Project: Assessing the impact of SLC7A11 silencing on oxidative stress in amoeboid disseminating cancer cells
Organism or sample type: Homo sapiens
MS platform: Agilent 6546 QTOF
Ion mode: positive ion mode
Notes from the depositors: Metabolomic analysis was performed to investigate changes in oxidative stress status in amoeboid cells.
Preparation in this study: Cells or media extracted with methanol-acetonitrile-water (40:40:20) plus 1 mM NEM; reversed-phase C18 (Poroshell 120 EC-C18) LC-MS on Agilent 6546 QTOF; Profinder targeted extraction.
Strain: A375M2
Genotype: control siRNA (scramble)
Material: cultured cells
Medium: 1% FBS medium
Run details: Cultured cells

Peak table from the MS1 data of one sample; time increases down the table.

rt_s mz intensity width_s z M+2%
513 140.949 1.3e4 21 - -
513 550.867 4.9e3 23 - -
513 216.896 4.8e3 13 - -
513 993.305 4.5e3 6 - -
514 249.156 1.9e4 8 1 -
514 117.930 1.4e4 20 - -
514 144.101 1.0e4 10 - -
514 604.790 8.7e3 21 - -
514 227.175 7.8e3 5 - -
514 118.946 7.0e3 20 - -
514 200.900 5.1e3 14 - -
515 155.081 7.5e3 5 - -
515 414.848 4.9e3 19 - -
516 396.885 6.6e3 16 - -
516 526.358 5.3e3 14 - -
516 200.937 5.0e3 20 - -
517 823.269 1.2e4 4 - -
517 1028.089 5.2e3 5 - -
518 705.793 2.2e4 5 1 -
518 988.710 1.9e4 6 - -
518 618.073 1.8e4 5 - -
518 617.947 1.7e4 5 - -
518 618.197 1.6e4 5 - -
518 987.706 1.5e4 5 - -
518 617.822 1.4e4 5 2 -
518 859.245 1.1e4 5 2 -
518 992.703 1.0e4 5 - -
518 829.747 9.7e3 4 3 -
518 852.583 9.5e3 4 3 -
518 1234.877 9.5e3 5 2 -
518 1023.502 9.4e3 6 - -
518 992.904 9.1e3 6 - -
518 711.498 8.9e3 4 - -
518 859.077 8.8e3 5 3 -
518 711.643 8.7e3 4 - -
518 1235.124 7.7e3 5 - -
518 1023.100 7.4e3 6 - -
518 1027.893 7.1e3 4 - -
518 711.788 6.9e3 4 - -
518 736.782 6.7e3 5 - -
518 859.912 6.5e3 4 - -
518 888.735 6.4e3 6 - -
518 993.105 6.4e3 7 - -
518 1234.626 6.2e3 6 2 -
518 1030.888 6.2e3 5 - -
518 996.097 5.9e3 6 - -
518 731.219 5.9e3 5 - -
518 992.298 5.9e3 5 - -
518 882.245 5.9e3 5 - -
518 617.698 5.7e3 4 - -
518 1023.902 5.6e3 7 - -
518 1027.694 5.4e3 4 - -
518 856.746 5.2e3 4 3 -
518 888.569 5.1e3 5 - -
518 829.577 5.0e3 4 3 -
518 1001.493 4.5e3 9 - -
519 852.749 1.2e4 5 3 -
519 1023.300 1.1e4 5 - -
519 1023.701 8.5e3 6 - -
519 995.696 6.8e3 5 1 -
519 736.639 6.7e3 4 - -
519 995.901 6.3e3 6 1 -
519 992.310 5.2e3 6 - -
519 1030.694 5.1e3 4 - -
520 1031.084 7.0e3 6 - -
522 252.864 1.2e4 19 - -
523 394.975 9.4e3 10 - -
523 455.941 7.8e3 12 - -
523 523.928 5.4e3 8 - -
523 783.840 5.4e3 12 - -
524 461.959 1.5e4 8 - -
524 164.088 1.3e4 11 - -
524 613.015 1.3e4 9 - -
524 122.044 1.2e4 10 - -
524 585.900 1.1e4 12 - -
524 310.019 9.8e3 7 - -
524 246.025 9.8e3 10 - -
524 124.060 9.5e3 9 - -
524 399.989 8.6e3 8 - -
524 597.038 8.3e3 7 - -
524 607.880 8.0e3 11 - -
524 409.942 7.9e3 11 - -
524 764.955 7.5e3 7 - -
524 264.898 7.1e3 13 - -
524 767.871 5.0e3 10 - -
524 111.010 4.8e3 9 - -
524 110.014 4.8e3 10 - -
524 453.988 4.3e3 10 - -
525 196.036 2.1e4 9 1 -
525 276.020 2.0e4 9 2 -
525 383.128 1.8e4 9 - -
525 742.973 1.8e4 8 1 -
525 591.915 1.5e4 9 1 -
525 551.044 1.2e4 8 1 -
525 150.039 1.2e4 10 - -
525 338.002 1.1e4 9 - -
525 127.065 1.1e4 11 - -
525 198.060 1.1e4 8 1 -
525 613.898 9.4e3 10 - -
525 100.027 9.4e3 9 - -
